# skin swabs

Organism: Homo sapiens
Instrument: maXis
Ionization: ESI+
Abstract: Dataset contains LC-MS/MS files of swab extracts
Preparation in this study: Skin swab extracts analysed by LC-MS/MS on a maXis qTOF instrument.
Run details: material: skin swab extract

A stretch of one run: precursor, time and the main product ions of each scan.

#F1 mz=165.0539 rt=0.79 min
mz  int
165.0516  100.0
149.0535  9.5
147.9410  14.7
131.0492  16.9
122.0321  12.9
120.0818  59.9

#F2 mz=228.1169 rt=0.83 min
mz  int
205.9696  17.5
204.9676  70.9
186.9489  51.4
183.0989  31.1
181.9899  100.0
159.9681  68.0

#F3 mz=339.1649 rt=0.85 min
mz  int
339.1674  35.0
337.2907  18.9
311.2374  13.0
295.1870  15.9
261.9833  11.3
219.0528  19.7
176.1223  16.4
175.1672  4.1
175.1189  100.0
134.0423  24.8

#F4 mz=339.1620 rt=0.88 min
mz  int
337.1050  13.0
336.9509  17.3
323.0476  22.8
298.0272  13.6
259.2619  11.7
176.1207  27.1
175.1417  15.1
175.1189  100.0
126.0566  25.8
117.9416  11.9
116.0748  17.7

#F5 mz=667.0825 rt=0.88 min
mz  int
627.8162  4.5
623.0334  22.4
622.1036  3.7
622.0262  100.0
564.7676  4.9
540.1893  5.6
540.0037  14.3
477.9875  4.6
455.9903  4.4
439.0263  3.9
417.1490  3.7
416.9505  4.6
414.9872  3.9
393.9646  5.5
357.9789  5.0
334.9511  6.5
209.9493  6.6
204.0559  6.2

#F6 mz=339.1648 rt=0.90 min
mz  int
339.1657  21.5
337.1101  20.2
337.0090  12.6
303.9115  13.5
279.1842  18.3
176.1202  9.8
175.1197  100.0
133.0942  9.8
93.0697  15.2

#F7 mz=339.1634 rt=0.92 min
mz  int
339.1681  57.1
337.1210  6.4
321.2433  6.5
320.1178  6.2
319.1662  7.8
306.6669  14.2
298.0650  12.5
239.2339  7.6
178.9833  13.1
176.1233  11.9
175.1181  100.0
128.0885  8.2

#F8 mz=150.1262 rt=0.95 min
mz  int
150.1299  100.0
132.0040  16.9
119.0837  17.3
108.9139  15.6

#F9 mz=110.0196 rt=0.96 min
mz  int
110.0199  59.8
99.5307  17.9
98.7773  4.7
98.5118  100.0
91.7410  4.4
89.5080  37.5
87.0031  17.1

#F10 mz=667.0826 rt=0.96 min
mz  int
650.3704  3.9
624.0343  5.3
623.0186  10.1
622.0303  100.0
558.0104  4.2
539.9972  14.6
503.3871  5.3
476.0055  3.9
459.1173  3.7
458.8015  5.5
455.9823  4.6
393.9604  3.9
358.3800  5.9
349.9589  9.1
311.9510  8.7
309.9452  3.7
290.8465  5.0
244.0934  4.8

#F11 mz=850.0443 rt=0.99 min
mz  int
850.0361  43.2
809.0121  62.6
808.5397  5.9
807.9943  100.0
777.0150  10.5
695.9995  8.7
695.8697  6.4
675.9866  25.6
565.9587  11.0
561.9024  19.4
552.0235  10.2
484.8602  10.5
478.0681  12.0
430.0888  21.7
397.9569  17.4
388.9962  18.4
228.1164  18.7

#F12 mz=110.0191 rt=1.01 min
mz  int
105.0300  29.5
102.0253  95.5
99.0107  92.0
98.8910  44.3
96.0092  90.9
78.9951  100.0

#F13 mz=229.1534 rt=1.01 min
mz  int
156.9822  50.4
149.0567  67.8
142.9721  100.0
116.0726  56.5

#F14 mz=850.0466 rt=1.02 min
mz  int
809.0065  12.8
808.9635  10.2
807.9954  100.0
769.6227  9.1
723.8865  10.6
662.8223  8.9
607.9716  10.8
603.0071  15.1
582.4057  12.6
564.9740  8.9
546.0518  11.9
459.9971  14.1
451.9762  12.5
391.9533  15.4
256.9662  19.7
228.1175  20.6
226.1100  10.6
115.0358  12.3

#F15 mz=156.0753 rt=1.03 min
mz  int
156.0766  100.0
113.9606  13.3

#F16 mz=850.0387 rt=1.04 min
mz  int
828.7186  27.9
816.1807  17.3
809.0111  100.0
808.0094  78.3
684.6686  21.7
677.9697  24.8
675.9872  15.9
648.0037  29.6
635.9680  25.7
513.9113  28.3
506.7203  22.1
477.9210  23.0
379.0022  26.1
365.9583  15.0
358.9442  24.8
257.9269  29.2
245.9363  28.3
175.9919  25.2

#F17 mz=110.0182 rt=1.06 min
mz  int
110.0189  84.5
87.0032  100.0

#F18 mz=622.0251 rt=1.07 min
mz  int
622.0292  100.0
540.0016  12.7
477.9786  5.1
417.9917  3.0
416.9512  3.8
413.9746  4.1
393.9669  4.2
371.9605  3.8
354.9572  2.9
333.9471  2.9
331.9545  5.4
311.9464  5.5
310.9622  3.1
288.9210  2.9
270.9652  3.8
246.9057  3.0
243.9384  4.4
227.9260  3.5

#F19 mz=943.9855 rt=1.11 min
mz  int
943.9838  100.0
867.5370  13.2
851.8857  16.4
814.8528  33.4
760.9292  10.1
721.0314  18.0
709.5758  16.7
565.9931  5.4
538.9628  20.5
513.1816  13.6

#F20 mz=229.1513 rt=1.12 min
mz  int
229.1523  100.0
211.1071  21.0
183.1144  51.8
169.0841  12.8
158.9537  22.3
150.9892  17.5
147.9315  16.7
145.9355  13.6
118.0998  18.1
116.9631  12.8
116.0700  30.9
97.9665  16.3

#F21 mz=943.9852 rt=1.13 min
mz  int
943.9908  100.0
925.6910  19.1
813.8629  15.3
810.6537  8.8
668.6242  9.7
544.9262  21.5
537.7115  19.4
474.8564  14.1
438.8724  26.2
363.0215  11.2
340.1743  19.4

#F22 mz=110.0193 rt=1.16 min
mz  int
110.0191  100.0
99.0105  19.8
95.1045  11.7
95.0025  16.2
87.0033  20.8

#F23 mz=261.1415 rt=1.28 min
mz  int
261.1389  100.0
253.9341  14.2
244.1218  11.1
221.9878  7.9
132.0955  14.9
131.0497  15.7
130.0463  13.6

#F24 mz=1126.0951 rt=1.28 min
mz  int
1092.6224  9.5
1071.3226  11.1
941.8765  12.4
924.0112  12.2
922.1454  14.9
921.9839  12.9
904.6964  7.5
700.9615  8.9
538.7296  7.8
403.2375  6.7
268.1024  17.3
227.0747  13.3
209.9701  10.6
206.0979  25.3
205.0963  100.0
189.0756  12.8
188.0696  52.6
159.0904  20.0

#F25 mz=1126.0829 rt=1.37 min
mz  int
1019.3239  9.2
933.4567  5.7
928.1641  5.1
923.0331  34.2
922.0223  39.7
912.6696  6.4
713.0496  8.0
653.4863  6.2
599.1172  9.7
585.2352  9.2
566.9720  6.5
228.1218  9.2
206.0979  8.1
205.0954  100.0
189.0721  34.4
188.0715  28.3
144.0881  12.9
118.0557  9.0

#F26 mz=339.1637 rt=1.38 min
mz  int
339.1632  28.3
321.1877  3.8
296.3200  3.8
260.0335  5.5
177.1214  9.1
176.1238  4.1
175.1189  100.0
130.0934  3.9
112.0869  5.4

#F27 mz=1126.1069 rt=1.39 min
mz  int
1080.9169  8.8
1059.6539  7.2
923.0237  13.3
922.0038  14.5
789.9901  6.9
622.0269  8.2
590.7868  7.0
440.2224  11.4
404.1883  9.6
339.1618  8.7
301.9149  10.8
259.9420  7.0
249.0762  16.9
228.1174  13.6
209.1050  13.0
205.0977  100.0
188.0688  52.3
146.0585  10.8

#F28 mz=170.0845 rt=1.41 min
mz  int
166.0654  7.8
165.0548  100.0
165.0270  4.8
158.0958  18.9
135.0411  7.3
130.0942  9.7
116.0698  7.9
109.0612  7.4
107.9596  6.6

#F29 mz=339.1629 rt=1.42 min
mz  int
339.1637  26.4
312.0710  4.6
277.1917  3.3
265.9781  5.5
256.8465  3.5
176.1204  10.5
175.1170  100.0
112.0863  3.4

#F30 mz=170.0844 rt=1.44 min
mz  int
167.0117  21.2
166.0608  27.0
165.0543  100.0
153.0518  30.6
151.9473  18.2
135.0399  21.8
125.1405  3.9
125.0602  24.8
116.0698  24.8

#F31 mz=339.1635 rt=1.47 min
mz  int
337.0891  4.7
291.1119  4.5
281.0443  4.3
268.2576  7.8
241.1055  3.4
233.2003  5.0
195.0891  5.6
176.1194  5.2
175.1770  3.1
175.1169  100.0
112.0938  4.3

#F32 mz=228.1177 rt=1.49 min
mz  int
228.1168  100.0
183.1082  21.2
182.0135  17.2
146.9573  21.4
116.0691  7.9
115.0596  21.4
114.0840  19.0
113.9615  37.4
112.9509  16.3

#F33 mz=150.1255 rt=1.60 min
mz  int
150.1283  100.0
141.9789  16.5
132.0019  14.4
121.0297  15.0
105.9545  16.1
91.0533  26.1

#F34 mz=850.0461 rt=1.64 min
mz  int
850.0400  15.3
811.0159  9.9
809.0065  9.2
808.0703  11.1
807.9939  100.0
746.4178  11.3
729.6381  7.2
655.9932  6.6
471.9618  11.8
468.9373  9.9
440.7569  9.3
388.7292  9.5
348.9687  14.2
339.8526  7.6
299.9207  8.1
228.1196  32.4
226.1068  9.9
164.9488  19.2

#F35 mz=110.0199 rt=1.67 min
mz  int
110.0219  89.6
99.0114  64.8
98.0117  89.6
89.0060  100.0
87.0035  64.0

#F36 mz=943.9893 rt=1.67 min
mz  int
943.9947  100.0
898.0313  11.5
859.3583  13.4
808.9083  10.8
802.0100  11.5
725.8590  18.5
664.7382  11.5
615.2174  14.6
496.1424  3.1
229.1319  18.5
157.0912  17.5

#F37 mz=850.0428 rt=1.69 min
mz  int
808.9874  23.0
808.3586  11.6
808.0639  10.2
808.0021  100.0
807.9434  12.8
807.5954  12.3
769.5839  8.8
675.9823  22.7
672.5641  15.9
635.9717  10.6
616.9519  8.7
559.8794  10.7
357.9317  11.4
325.1765  16.1
287.9948  13.0
263.0520  14.6
245.9428  13.5
228.1193  8.8

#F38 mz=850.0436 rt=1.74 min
mz  int
850.0397  40.8
809.0176  26.5
808.0072  100.0
806.9072  27.4
767.8655  11.1
753.0604  13.1
660.8550  19.5
660.4260  26.5
639.6255  11.1
583.9611  11.8
570.6087  12.2
507.2643  13.8
503.0892  17.5
488.0383  11.8
369.9351  15.6
351.9137  14.3
348.9789  11.1
228.1187  10.4

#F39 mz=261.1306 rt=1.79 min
mz  int
245.1610  100.0
187.0268  89.1

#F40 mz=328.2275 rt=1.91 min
mz  int
311.8557  34.1
303.8732  32.9
288.3499  13.6
284.1787  31.4
283.1735  100.0
283.0928  41.1
265.1397  30.6
227.8741  28.7
225.1248  28.3
221.1324  36.0
195.1227  36.8
185.1203  22.5
146.0985  33.3
130.0823  34.9

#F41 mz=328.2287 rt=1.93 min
mz  int
293.1806  10.8
290.9428  16.5
284.0979  24.1
283.2303  16.2
283.1735  100.0
267.2694  20.5
264.8743  22.4
263.8857  14.2
247.1189  52.8
242.0815  22.2
213.1266  27.3
177.1065  14.8
138.0807  18.8
133.0936  27.8
111.1195  20.7
103.0396  22.2
98.9837  13.6
91.0621  7.1

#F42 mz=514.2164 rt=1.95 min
mz  int
508.2676  20.2
497.2131  35.4
494.5244  19.9
493.1985  21.0
490.8831  42.1
440.6846  32.6
440.1785  18.7
409.1650  48.7
399.6906  24.2
391.0404  23.3
255.0571  21.0
220.1126  20.8
217.0965  27.7
198.1263  25.7
183.1143  54.7
153.1215  24.2
148.0593  100.0
84.0422  24.2

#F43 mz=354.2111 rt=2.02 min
mz  int
352.2252  13.6
310.1891  100.0
294.1361  13.6
292.1689  14.1
272.1671  15.5
266.0026  15.0
250.9841  13.3
248.1514  32.4
246.9825  16.2
236.9883  14.8
228.1168  14.1
216.0930  19.0
202.0699  16.7
195.9584  17.1
188.1265  14.5
140.0681  22.6
121.0308  20.9
116.0705  42.6

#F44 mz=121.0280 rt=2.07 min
mz  int
121.0287  100.0
111.0412  12.7

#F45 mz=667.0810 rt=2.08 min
mz  int
657.0264  9.4
630.9883  8.9
623.0439  22.0
622.0268  100.0
558.0085  8.6
540.0048  25.1
477.9832  11.7
475.9915  14.7
474.1759  8.5
472.2243  10.3
398.1902  7.4
395.9729  7.2
393.9638  22.9
353.9563  17.8
331.9449  10.0
310.0408  7.6
292.9185  7.7
211.1405  7.5

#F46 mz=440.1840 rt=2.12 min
mz  int
440.1782  7.2
433.7787  13.9
405.2017  5.8
371.2086  8.9
367.1667  7.1
333.1632  12.7
293.0079  8.1
242.9319  7.2
234.0902  7.6
230.1088  10.1
229.1209  12.4
228.1191  100.0
226.0994  17.9
189.0507  9.9
134.0432  9.7
130.0644  11.4
110.0696  8.1
102.0556  8.5

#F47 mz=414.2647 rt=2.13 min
mz  int
414.2656  100.0
399.6837  18.7
380.1947  18.2
376.0745  18.9
358.2263  20.7
307.1742  13.0
300.1702  23.6
277.1404  20.2
268.1349  13.7
229.0973  15.1
228.1227  18.0
227.1225  14.8
221.7973  32.8
220.1545  20.0
195.0655  15.5
183.1481  13.0
176.1170  14.8
132.0970  17.7

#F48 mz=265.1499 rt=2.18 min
mz  int
265.1521  100.0
229.1062  10.4
219.1497  14.1
173.9007  10.4
166.0837  14.9
116.0699  17.9

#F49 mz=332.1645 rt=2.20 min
mz  int
332.1629  100.0
328.0912  8.7
325.6846  11.1
322.1384  9.2
316.1323  11.4
313.7097  5.1
310.1876  10.2
275.1075  10.7
256.0943  7.1
245.9883  8.3
239.0987  9.9
201.1243  9.6
184.0967  30.1
175.1228  14.2
163.0826  7.4
132.0921  9.6
120.0781  9.5
102.0472  15.5

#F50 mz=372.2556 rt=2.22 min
mz  int
372.2583  100.0
356.2210  5.8
355.2101  9.8
354.2131  17.7
351.2527  4.7
336.1967  7.3
328.1985  4.9
328.0603  5.0
327.1992  53.9
326.2097  5.9
264.1968  4.9
228.1187  8.6
204.1217  7.9
186.1203  6.1
172.9587  5.9
166.0552  6.4
164.9221  4.7
87.0657  5.5

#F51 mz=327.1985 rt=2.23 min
mz  int
311.2415  12.2
285.2703  12.9
283.1714  14.2
283.0787  11.8
239.1555  15.0
222.2443  3.3
219.1226  15.9
214.1581  16.1
211.1421  12.4
187.1515  10.7
177.1132  12.6
171.1464  13.5
153.9718  22.7
133.0845  100.0
124.0811  21.4
113.0364  9.6
89.0658  19.8
86.0949  14.6

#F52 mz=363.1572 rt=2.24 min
mz  int
345.1916  64.1
344.1869  52.3
327.1791  53.9
326.1591  45.3
306.1530  57.0
305.1632  93.0
299.1313  52.3
298.9845  82.1
296.1621  75.8
266.1115  51.6
263.9397  53.1
229.1161  32.0
222.0681  60.9
213.0862  57.0
209.1341  65.6
198.1344  95.3
136.0749  100.0
131.1012  75.0

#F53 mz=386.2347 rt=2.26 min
mz  int
386.2350  100.0
370.2056  16.3
368.2302  27.9
365.9771  21.4
350.2187  33.2
342.2015  19.1
341.1830  43.2
340.1561  14.8
306.1819  27.1
303.2311  17.1
278.8103  13.8
228.1199  18.1
219.1379  20.3
207.1205  25.6
133.0833  18.1
130.0667  21.1
130.0477  19.8
116.0679  17.3

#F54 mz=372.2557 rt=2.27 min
mz  int
372.2581  100.0
370.1934  3.8
365.1978  6.2
355.0789  4.2
354.2067  6.0
335.6726  4.1
327.2016  70.4
326.2223  6.3
317.1388  5.9
308.1809  6.1
300.3518  5.1
279.1399  4.8
213.0901  4.2
177.1043  4.1
172.0370  5.1
134.0874  4.0
133.1107  4.2
87.0520  4.5

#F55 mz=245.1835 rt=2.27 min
mz  int
245.1820  100.0
232.1006  7.6
230.8130  4.7
229.1740  12.2
86.0984  51.1

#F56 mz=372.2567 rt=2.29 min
mz  int
372.2569  100.0
355.2106  3.6
354.2822  2.1
354.2503  4.4
354.2127  3.4
352.2195  2.9
328.2064  25.4
327.2013  62.2
307.1614  3.6
260.1454  2.9
230.0499  4.3
198.0844  3.5
186.1174  2.6
177.1071  11.7
133.0840  4.6

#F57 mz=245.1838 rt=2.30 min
mz  int
245.1814  80.6
198.1282  18.8
197.1325  21.3
132.0990  3.6
86.0964  100.0

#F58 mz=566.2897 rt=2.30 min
mz  int
566.2914  100.0
404.2276  9.7
403.2298  21.1
330.2064  9.2
271.1689  9.9
237.1451  10.9
223.1430  11.2
183.1017  11.2
177.0914  10.9
175.1127  11.8
169.0983  12.9
145.0982  9.4
137.0962  10.0
133.0649  10.7
109.0637  17.9
95.0484  14.3
93.0701  14.6
83.0500  17.7

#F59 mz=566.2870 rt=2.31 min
mz  int
566.2940  100.0
403.2264  16.4
386.2356  7.7
215.1445  7.0
205.1157  7.9
203.1046  7.7
195.0979  7.2
179.1044  7.6
160.1251  8.2
132.0880  7.0
125.0595  11.7
107.0860  9.2
107.0464  7.2
105.0717  8.2
97.0651  8.3
95.0869  7.0
91.0534  7.1
83.0497  16.7

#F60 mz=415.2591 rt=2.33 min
mz  int
399.2375  17.2
398.2350  100.0
370.2440  23.0
368.3658  16.1
368.2263  25.0
351.2319  11.5
350.2108  30.2
345.1734  15.0
320.9863  14.5
292.1723  18.5
262.1653  13.1
228.1263  11.0
208.1109  9.9
204.1059  12.3
174.1117  31.9
133.0810  11.2
131.0793  11.6
129.0992  13.2

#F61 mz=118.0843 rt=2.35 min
mz  int
118.0855  100.0
113.9890  17.4

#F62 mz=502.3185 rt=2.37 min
mz  int
502.3179  100.0
412.9190  12.8
406.2417  6.8
365.1863  6.6
306.9593  6.3
273.1318  6.4
256.1080  6.9
227.1417  6.7
225.1472  7.4
182.1191  6.6
177.0748  6.4
165.0741  7.0
148.0698  7.7
134.1042  9.6
131.0836  8.8
119.0873  7.9
117.0735  11.4
83.0472  7.0

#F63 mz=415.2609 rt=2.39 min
mz  int
399.2334  25.6
398.2379  100.0
382.2353  17.4
380.2284  45.3
371.2277  46.2
370.2439  32.0
370.2077  16.5
354.1609  16.1
351.0497  16.6
293.1706  19.7
292.1747  42.8
283.1761  14.6
271.0280  15.4
248.1496  31.4
204.1213  15.2
174.0933  18.7
168.1116  17.6
160.0943  17.7

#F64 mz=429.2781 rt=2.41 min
mz  int
427.2536  30.0
413.2432  48.8
412.2460  92.8
394.2385  36.9
394.2077  44.0
385.2025  88.0
351.2030  31.7
350.2333  28.3
322.1936  30.4
295.8676  34.5
278.1569  48.8
218.1388  100.0
199.9775  34.5
174.1113  72.7
157.0772  30.0
133.0884  60.7
130.0903  31.7
130.0472  31.7

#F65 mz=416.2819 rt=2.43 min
mz  int
416.2829  100.0
414.7526  4.4
414.6635  2.3
399.2421  5.2
398.4903  3.5
398.2368  18.3
372.2290  8.4
371.2300  40.6
370.2513  5.9
239.1651  3.5
220.1559  2.9
191.0820  2.4
177.1130  9.7
163.0518  2.8
155.0064  2.5
133.0849  5.9
132.1042  2.4
117.0761  3.2

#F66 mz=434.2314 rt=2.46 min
mz  int
434.2347  100.0
432.4856  4.7
432.2420  5.8
425.9789  3.8
422.1713  2.9
389.2574  2.6
323.8419  3.8
299.1848  3.6
288.1995  3.3
253.1168  2.6
235.0021  3.0
228.1190  19.7
217.1022  2.7
216.1013  3.5
185.0556  3.9
114.1081  4.3
106.0394  3.8
86.0940  3.8

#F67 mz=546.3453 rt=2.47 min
mz  int
546.3420  100.0
544.6844  35.5
542.8273  19.6
538.5259  15.3
537.5049  13.7
526.9891  12.9
521.5100  22.4
457.2710  16.7
418.1627  12.9
399.0678  13.1
395.1779  14.1
352.2233  19.0
339.2535  15.9
280.0527  12.5
269.0925  12.4
238.1281  16.1
195.1143  14.3
133.0850  15.3

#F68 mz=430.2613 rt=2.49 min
mz  int
430.2655  100.0
412.2545  17.1
386.2107  8.5
385.2091  34.7
341.0473  5.1
326.1496  4.9
324.1797  5.1
260.1943  5.8
228.1210  19.5
226.1008  5.0
218.1341  5.1
199.1180  5.0
177.1115  7.2
174.1102  9.4
134.0897  5.1
129.0536  7.6
103.0371  5.4
89.0644  5.7

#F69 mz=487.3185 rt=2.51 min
mz  int
485.2678  4.6
474.1408  4.9
472.2657  7.1
443.2589  22.0
442.2629  100.0
424.2511  10.3
415.2869  6.0
414.2657  4.8
362.1830  5.1
337.1934  5.1
336.2028  12.5
292.1729  12.1
264.1725  7.1
254.1548  6.0
248.1473  34.0
204.1206  19.7
160.0935  18.0
129.0715  7.2

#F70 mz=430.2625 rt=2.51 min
mz  int
402.2465  39.9
395.2142  29.3
393.0832  44.9
387.2111  29.3
385.2086  39.9
385.1725  32.3
346.1960  56.1
339.2289  41.9
334.2046  39.4
321.1779  30.3
321.0637  28.3
306.8259  29.8
306.2007  34.3
289.1024  37.9
284.1750  36.9
240.1192  44.9
228.1168  100.0
86.0618  52.0

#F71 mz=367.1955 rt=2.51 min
mz  int
367.1986  30.7
176.1209  7.9
175.1181  100.0
116.0724  5.4

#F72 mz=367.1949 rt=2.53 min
mz  int
367.1946  33.4
348.1820  3.2
327.2201  4.7
318.9667  3.9
312.1415  4.6
304.2040  3.7
200.0342  4.2
192.0751  4.7
176.1225  17.2
175.1165  100.0
158.1056  4.4
139.0493  4.0
136.0712  3.6
130.0928  3.4

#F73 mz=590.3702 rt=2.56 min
mz  int
590.3713  100.0
569.9679  23.8
545.3258  12.6
532.7537  12.0
463.3698  15.0
424.1846  15.3
412.1626  13.3
353.2048  12.9
308.2100  10.5
264.1953  13.0
259.1455  10.9
250.1228  10.2
242.1468  10.5
233.1477  14.8
225.1219  9.6
198.0765  11.1
183.1179  16.9
99.0495  15.3

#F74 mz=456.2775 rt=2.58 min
mz  int
444.2330  14.0
442.2569  17.0
414.2632  9.4
395.2443  8.7
351.1625  8.1
350.2169  41.0
330.1736  8.8
307.1875  12.0
306.1880  71.7
264.1751  8.7
263.1745  39.1
262.1656  100.0
218.1373  38.3
148.0686  8.1
130.0886  11.5
116.0741  8.9
104.0885  8.8
86.0933  9.4
